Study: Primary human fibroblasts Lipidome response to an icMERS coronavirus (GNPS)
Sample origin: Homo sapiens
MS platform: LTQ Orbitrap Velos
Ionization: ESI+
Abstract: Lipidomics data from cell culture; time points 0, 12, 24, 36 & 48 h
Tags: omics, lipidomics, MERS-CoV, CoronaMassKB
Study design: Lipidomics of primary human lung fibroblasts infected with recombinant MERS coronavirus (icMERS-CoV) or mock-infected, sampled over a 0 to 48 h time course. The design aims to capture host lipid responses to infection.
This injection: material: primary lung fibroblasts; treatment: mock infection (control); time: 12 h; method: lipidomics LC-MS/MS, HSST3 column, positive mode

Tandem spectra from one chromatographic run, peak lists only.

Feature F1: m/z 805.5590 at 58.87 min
s above 33% of base peak: 184.0727 | m 8-33%: 142.1221 185.0760 237.0781 238.0793 358.1680 387.2899 388.2919 416.3247 | w below 8%: 238.1513 261.2301 283.2363 285.3047 326.9269 384.2066 415.3184 500.3530 566.4586 582.4052 584.8921

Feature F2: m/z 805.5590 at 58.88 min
s above 33% of base peak: 418.3702 746.8252 747.6864 756.2753 787.7527 | m 8-33%: 387.3891 388.4170 390.2620 391.3329 416.3929 419.3872 606.7702 620.7260 664.6893 745.7650 755.2479 762.7683 | w below 8%: 237.2162 238.1688 417.4256 442.4881 522.5209 524.4866 619.7391 663.9121 749.6351 769.7943 788.9099

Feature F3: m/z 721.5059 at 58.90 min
s above 33% of base peak: 184.0548 580.7113 | m 8-33%: 185.0592 579.6003 | w below 8%: 660.7725 702.8455 703.9489

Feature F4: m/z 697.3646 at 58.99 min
s above 33% of base peak: 323.3741 680.3333 | m 8-33%: 305.3566 340.0898 | w below 8%: 324.1819 566.8132 678.7446

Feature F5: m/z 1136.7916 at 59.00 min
s above 33% of base peak: 888.7996 1105.2474 1119.3087 1120.1783 | m 8-33%: 362.1496 371.2510 395.6584 468.5696 514.5242 533.6025 556.4724 617.6855 618.7491 700.8660 706.8195 723.0129 749.1887 780.6758 878.9032 931.3800 965.2091 974.1046 1005.0292 1006.7687 1035.7917 1042.3540 1072.9995 1077.0896

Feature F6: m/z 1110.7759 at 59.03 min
s above 33% of base peak: 498.5151 605.7262 761.0464 826.7052 827.7419 852.5199 894.6547 1051.0911 1067.2291 1093.1178 | m 8-33%: 391.1864 474.4532 480.5262 487.0391 504.4561 547.4669 598.6844 716.7396 728.8967 783.5537 906.6560 988.0485 1021.9064 1026.9070 1039.6315 1053.0837 1074.6230 1104.7435

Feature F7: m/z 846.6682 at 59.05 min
s above 33% of base peak: 184.0757 661.7537 705.7170 787.6722 828.7445 | m 8-33%: 591.6959 786.7098 788.8457 829.8649 | w below 8%: 283.3113 552.5145 589.6009 660.7100 663.6777 664.5428 687.7335 706.7612 756.9669 758.8125 772.9049 785.0173 792.7207 793.9246 803.5583 811.8186 814.9288 817.1416 837.7197

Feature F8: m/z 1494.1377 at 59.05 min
s above 33% of base peak: 184.0727 605.5468 606.5519 607.5535 | w below 8%: 95.8936 108.9957 179.8819 183.1595 232.1033 262.0508 296.1138 298.9465 327.8605 411.3459 508.2175 583.9105 645.4192 712.9507 713.0171 998.5940 1030.8796 1157.9694 1249.5392 1334.0261

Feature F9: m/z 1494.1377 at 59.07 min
s above 33% of base peak: 605.6850 606.7021 607.6847 746.6798 747.7031 | m 8-33%: 748.7014

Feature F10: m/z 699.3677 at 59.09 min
s above 33% of base peak: 323.3363 324.3986 325.3922 681.8451 682.5089 | m 8-33%: 340.0808 340.9989 342.0336 680.8252 | w below 8%: 568.6647 679.5613

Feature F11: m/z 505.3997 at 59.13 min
s above 33% of base peak: 487.4951 | m 8-33%: 281.2783 435.5274 445.4427 447.3375 488.4247 | w below 8%: 137.1156 151.1362 207.2595 221.2651 225.1742 235.2872 253.2328 267.3110 283.1545 323.3697 333.3984 337.4086 365.4386 407.4392 417.1906 421.4431 431.5143 449.4629 463.5663 470.3248 473.5550 497.1192

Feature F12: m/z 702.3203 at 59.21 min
s above 33% of base peak: 364.2724 | m 8-33%: 339.3161 390.3513 392.3104 684.6599 | w below 8%: 311.3234 313.2764 364.9570 584.7086 641.7788 642.7392 683.7088 685.5953

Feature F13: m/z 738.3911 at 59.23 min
s above 33% of base peak: 378.3210 695.6339 | m 8-33%: 361.3655 400.4035 614.7438 663.6730 720.7683 721.7360 | w below 8%: 184.1838 236.2256 309.3417 311.3420 481.3490 482.4623 551.8312 558.8195 560.7612 575.8225 576.6509 597.7632 613.7939 615.7351 664.6304 665.6276 678.7125 703.0677 703.7036 719.8641

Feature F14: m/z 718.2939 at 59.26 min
s above 33% of base peak: 184.0382 378.3441 379.3387 577.6473 699.7153 | m 8-33%: 339.3387 340.3304 380.3026 392.3463 393.3321 700.7494 | w below 8%: 341.2576 364.3453 365.3015 394.3339 405.4431 478.4130 576.8278 578.4819 586.7203 657.4911 658.6605

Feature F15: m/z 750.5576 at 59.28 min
s above 33% of base peak: 184.0727 | m 8-33%: 185.0760 186.0766 387.2880 609.5629 | w below 8%: 91.0542 95.0850 99.0099 108.0310 117.9475 119.0855 123.0322 124.9996 165.9853 251.8342 355.9077 359.2532 363.3166 373.7506 439.1892 525.1332 551.3229 606.5424 607.5520 620.8926 699.0991 707.4836

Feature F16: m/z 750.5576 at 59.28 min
s above 33% of base peak: 364.3943 390.4257 607.7604 609.7159 | m 8-33%: 184.0404 387.4201 392.4149 608.8157 626.7249 663.6350 707.7225 732.7729 | w below 8%: 185.2326 186.1270 359.3654 510.5585 565.7172 606.6460 610.7571 625.7745 652.5907 676.6257 689.6473 690.4719 692.8904 733.7322

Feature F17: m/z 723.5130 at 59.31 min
s above 33% of base peak: 184.0726 | m 8-33%: 146.9809 185.0761 186.0765 495.2546 496.2668 611.4188 | w below 8%: 95.9230 106.9229 127.1211 164.8472 174.0208 177.2139 226.2548 330.6895 427.8913 467.3800 476.8701 551.3194 552.3250 668.8121

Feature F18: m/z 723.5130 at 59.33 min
s above 33% of base peak: 663.5903 664.6284 705.6650 | m 8-33%: 184.0573 185.1348 599.6467 665.7316 667.6261 704.9611 706.6852 | w below 8%: 186.1519 523.4796 577.7779 591.6628 598.7872 607.6566 608.5685 625.8000 647.7086 649.7697 677.2334

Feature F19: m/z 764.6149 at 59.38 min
s above 33% of base peak: 184.0727 | m 8-33%: 185.0763 186.0769 262.2520 | w below 8%: 764.6099

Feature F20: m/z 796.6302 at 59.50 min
s above 33% of base peak: 184.0680 655.7015 | m 8-33%: 737.6584 | w below 8%: 656.5842

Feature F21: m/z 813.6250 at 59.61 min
s above 33% of base peak: 184.0548 754.6826 | m 8-33%: 185.0476 628.6970 753.6781 795.8684 | w below 8%: 186.0256 207.9868 606.6869 627.9268 629.6835 630.7574 715.6848 726.7059

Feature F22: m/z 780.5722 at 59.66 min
s above 33% of base peak: 639.7314 | m 8-33%: 364.3123 390.3556 392.3699 393.3684 394.3401 417.4154 721.7365 762.7565 | w below 8%: 387.4240 388.3628 389.4020 391.3998 418.3523 420.4439 421.4293 422.4485

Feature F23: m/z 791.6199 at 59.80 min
s above 33% of base peak: 184.0730 | m 8-33%: 185.0765 186.0772 | w below 8%: 124.9995 187.0807

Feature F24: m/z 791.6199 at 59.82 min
s above 33% of base peak: 184.0637 185.0308 606.6697 | m 8-33%: 186.0367 605.6539 611.7765 748.6448 | w below 8%: 187.0064 610.7447 629.8025 650.6910 773.8571

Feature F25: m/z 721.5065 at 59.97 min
s above 33% of base peak: 184.0554 | m 8-33%: 579.7443 580.7584 703.8209 | w below 8%: 185.1449 309.1660 371.1902 581.8677 633.7582 661.6886 663.5701 685.7411 702.5079 704.7029

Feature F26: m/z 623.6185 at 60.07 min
s above 33% of base peak: 565.6726 | m 8-33%: 567.3564 605.6798 606.7830 | w below 8%: 563.6705 581.6051 604.9270

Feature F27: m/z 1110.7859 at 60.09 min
s above 33% of base peak: 512.6979 605.8152 635.8314 742.0630 774.6516 824.8715 828.8712 854.7983 893.1262 907.1500 935.9869 1002.2128 1037.9019 1076.1547 1079.5088 1093.0289 1102.4066 | m 8-33%: 582.6254 723.6951 782.9943 783.9325 810.8776 921.0823 949.9478 993.0748 1015.0792 1052.1808 1094.0603

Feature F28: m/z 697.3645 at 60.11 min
s above 33% of base peak: 323.3510 679.9836 680.6137 | m 8-33%: 305.3323 340.0557 566.7943 641.6613 678.9175 | w below 8%: 311.3453 551.5565 552.6462 571.7333 573.6821 577.8651 580.8050 599.5845 609.3993 620.6722 636.8402 637.5764 638.6525 639.6990 640.6114 651.2623 662.7157 677.9296

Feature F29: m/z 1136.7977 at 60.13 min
s above 33% of base peak: 633.0078 813.0127 824.8324 1036.1755 1077.0762 1118.8883 | m 8-33%: 399.4064 482.5064 506.5491 578.6229 662.5087 663.9205 664.6073 776.7032 777.8475 781.0142 810.9714 828.9454 852.8806 934.6898 950.9644 964.0403 974.9885 978.9344 1003.1340 1035.1378 1078.0347 1105.3712

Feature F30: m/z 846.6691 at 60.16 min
s above 33% of base peak: 661.7281 | m 8-33%: 184.0522 705.7405 786.9060 787.7849 803.6633 828.8416 | w below 8%: 339.3993 462.4424 498.3989 592.2516 662.7128 663.8497 688.6111 759.4639 788.8541 811.9106 829.9003

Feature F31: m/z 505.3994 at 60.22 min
s above 33% of base peak: 487.5450 | m 8-33%: 151.1724 447.5004 488.5413 | w below 8%: 135.1559 137.1466 179.2004 207.2064 221.2278 223.2657 239.2332 263.3031 281.2738 282.1852 283.0681 309.3201 319.3750 343.1649 361.4152 393.4191 405.4529 407.4696 415.1993 417.1953 445.5016 446.3982 497.0404 497.7420

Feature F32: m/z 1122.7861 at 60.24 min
s above 33% of base peak: 310.3259 1051.8639 1105.3059 1106.1233 | m 8-33%: 283.2567 299.1504 311.2622 498.7140 505.5418 534.4435 573.0961 671.9659 749.6661 773.7448 824.8458 825.7289 828.7119 840.2291 845.6833 850.1875 860.9509 866.9684 1034.9285 1062.2205 1063.4960 1079.1062 1079.7797 1086.8798

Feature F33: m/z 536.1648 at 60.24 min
s above 33% of base peak: 149.0444 281.0504 299.0609 415.0352 | m 8-33%: 167.0549 221.0835 223.0627 344.9752 359.0275 | w below 8%: 225.0421 239.0941 326.9641 341.0168 355.0677

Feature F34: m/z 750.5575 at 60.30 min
s above 33% of base peak: 184.0727 | m 8-33%: 185.0761 186.0769 361.2724 364.2594 387.2881 | w below 8%: 91.0538 93.0704 95.0858 97.1015 106.8870 107.0845 109.1017 119.0848 121.1011 131.0851 146.9816 157.8513 164.0077 200.1379 213.9979 359.2548 390.2794 392.2923 523.2672 607.3953 626.5892 707.4973

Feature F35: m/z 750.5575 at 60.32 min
s above 33% of base peak: 184.0721 364.2532 387.4069 390.3524 392.3067 626.6716 732.7010 | m 8-33%: 359.3607 361.3065 565.6609 608.7623 609.7582 625.6367 663.5415 692.8234 707.6240 731.7865 733.8157 | w below 8%: 185.0881 186.0773 391.0930 393.3946 607.5966 649.7528 652.6783 690.7656 708.7864 716.5919

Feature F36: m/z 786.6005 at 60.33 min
s above 33% of base peak: 184.0988 | m 8-33%: 645.7529 726.6449 | w below 8%: 185.1105 309.3488 310.3772 601.6702 725.6616 727.6761 743.7408 767.8550 768.8527

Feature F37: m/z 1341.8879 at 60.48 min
s above 33% of base peak: 654.4587 717.3384 743.8453 758.8346 775.8625 862.4298 981.7803 1019.0126 1071.8995 1090.7170 1120.9608 1129.6956 1180.7815 1185.1292 1231.5426 1248.3402 1267.3746 1282.3083 1296.2748 1323.6122 1324.3977 | m 8-33%: 739.3011 1038.3344 1046.2306 1068.3202 1196.1531 1264.2050 1313.5885

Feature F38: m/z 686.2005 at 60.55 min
s above 33% of base peak: 149.0444 221.0834 225.0423 239.0939 341.0165 343.0147 355.0688 356.0693 357.0666 359.0276 360.0278 361.0249 431.0855 | m 8-33%: 167.0549 222.0838 223.0786 226.0427 227.0385 241.0907 281.0505 285.0088 287.0057 299.0609 301.0579 342.0175 402.9810 429.0877 430.0879

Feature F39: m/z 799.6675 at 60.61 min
s above 33% of base peak: 184.0305 658.7057 | m 8-33%: 740.6283 781.7739 | w below 8%: 185.1484 657.7083 739.7094 756.7397

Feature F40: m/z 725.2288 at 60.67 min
s above 33% of base peak: 364.3442 601.6498 627.6824 666.6392 706.6727 707.7563 | m 8-33%: 361.2998 365.2889 600.5911 664.5695 665.7083 669.6002 681.6573 682.6057 708.6879 | w below 8%: 362.3615 443.4994 451.5302 469.4986 579.7164 594.8044 605.6776 608.7783 650.8374 651.7275 667.5997 668.6753 689.8632

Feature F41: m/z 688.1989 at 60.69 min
s above 33% of base peak: 149.0443 221.0835 225.0424 287.0057 343.0146 359.0282 360.0278 361.0248 362.0248 363.0224 | m 8-33%: 150.0430 151.0410 167.0549 222.0839 223.0794 226.0422 227.0382 239.0941 241.0907 285.0083 286.0089 299.0600 301.0583 341.0158 342.0166 344.0159 345.0139 357.0664

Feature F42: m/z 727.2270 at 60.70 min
s above 33% of base peak: 683.6466 684.6553 709.8251 | m 8-33%: 414.4594 415.4434 585.7441 609.8899 628.7938 667.7352 668.6875 669.6951 708.7535 710.8502 | w below 8%: 164.1220 364.4250 365.3958 564.7097 586.7128 596.8522 602.7543 603.6906 615.6857 625.7032 629.8107 666.7224 671.7515 694.8513 706.5874

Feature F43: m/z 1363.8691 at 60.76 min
s above 33% of base peak: 1363.8662 | m 8-33%: 997.7325 | w below 8%: 388.1201 996.7299 998.7355 1158.7778 1159.7842 1160.7883 1361.5548 1361.8646 1362.0090 1362.1647 1362.3219

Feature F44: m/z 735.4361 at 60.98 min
s above 33% of base peak: 184.0357 361.3972 379.4336 718.5469 | m 8-33%: 185.0209 322.0103 716.7391 717.8752 | w below 8%: 378.7426 380.0617 394.3787 396.4800 593.6736 594.7228

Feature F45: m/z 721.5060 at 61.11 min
s above 33% of base peak: 184.0492 365.4050 | m 8-33%: 185.0299 366.4046 580.7863 591.6460 702.8553 703.7698 704.8594 | w below 8%: 367.1888 493.4461 579.8669 592.6398 597.7358 606.7815 660.7607 661.7959 663.8154 665.6984 675.9457 685.8983

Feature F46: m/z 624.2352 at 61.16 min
s above 33% of base peak: 149.0444 221.0835 225.0421 239.0940 295.1022 299.0609 | m 8-33%: 167.0549 281.0503 355.0686 369.1208 | w below 8%: 147.0652 207.0312 209.0108 227.0215 285.0087 313.1133 341.0164 359.0275

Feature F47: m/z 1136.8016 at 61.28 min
s above 33% of base peak: 1077.0138 1119.1945 | m 8-33%: 254.2483 255.1703 338.9502 424.3818 498.3013 545.7291 632.9083 650.7853 653.6859 700.8312 755.6830 764.9614 791.5686 809.0779 812.9142 819.9419 838.8573 852.6884 873.0638 927.6652 968.8263 975.0284 1033.3322 1052.0751 1075.1157 1105.1685

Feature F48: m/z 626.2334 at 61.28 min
s above 33% of base peak: 149.0444 221.0834 223.0800 225.0420 227.0380 239.0939 299.0607 | m 8-33%: 150.0432 151.0411 167.0549 222.0839 226.0422 240.0945 241.0904 281.0498 283.0476 295.1020 296.1029 297.0999 300.0614 301.0580 357.0659 | w below 8%: 207.0318 282.0508 355.0684 361.0263 369.1185 371.1187

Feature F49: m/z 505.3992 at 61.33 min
s above 33% of base peak: 487.5204 | m 8-33%: 151.1931 445.4526 486.5835 488.4763 497.0629 | w below 8%: 109.1292 123.1198 165.1664 193.2285 207.2339 253.1700 263.3286 281.0874 283.0771 283.9011 339.3945 355.2727 365.3231 379.4258 417.3324 421.4659 429.3344 431.4140 447.4725 449.4804 459.5355 460.5411

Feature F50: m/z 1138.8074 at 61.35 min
s above 33% of base peak: 1121.3608 | m 8-33%: 485.5193 505.4875 523.2874 538.5391 549.3593 559.5937 587.6718 594.8132 626.7137 663.3088 755.6940 800.8917 802.8721 854.8235 951.0500 1007.0234 1019.8926 1020.9822 1022.2303 1052.0608 1061.2122 1077.2218 1079.1599 1081.0778 1104.8601 1120.3329 1122.1735

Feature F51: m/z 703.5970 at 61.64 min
s above 33% of base peak: 184.0457 364.2904 685.7623 | m 8-33%: 365.3204 643.6837 647.6915 667.7991 684.8646 686.8306 | w below 8%: 267.3046 339.3797 340.3438 390.4125 391.4194 462.4625 504.4688 516.6710 569.2831 621.5945 627.6437 641.0555 644.7686 645.7257 646.9978 657.8959 659.8232 668.6885 671.9222
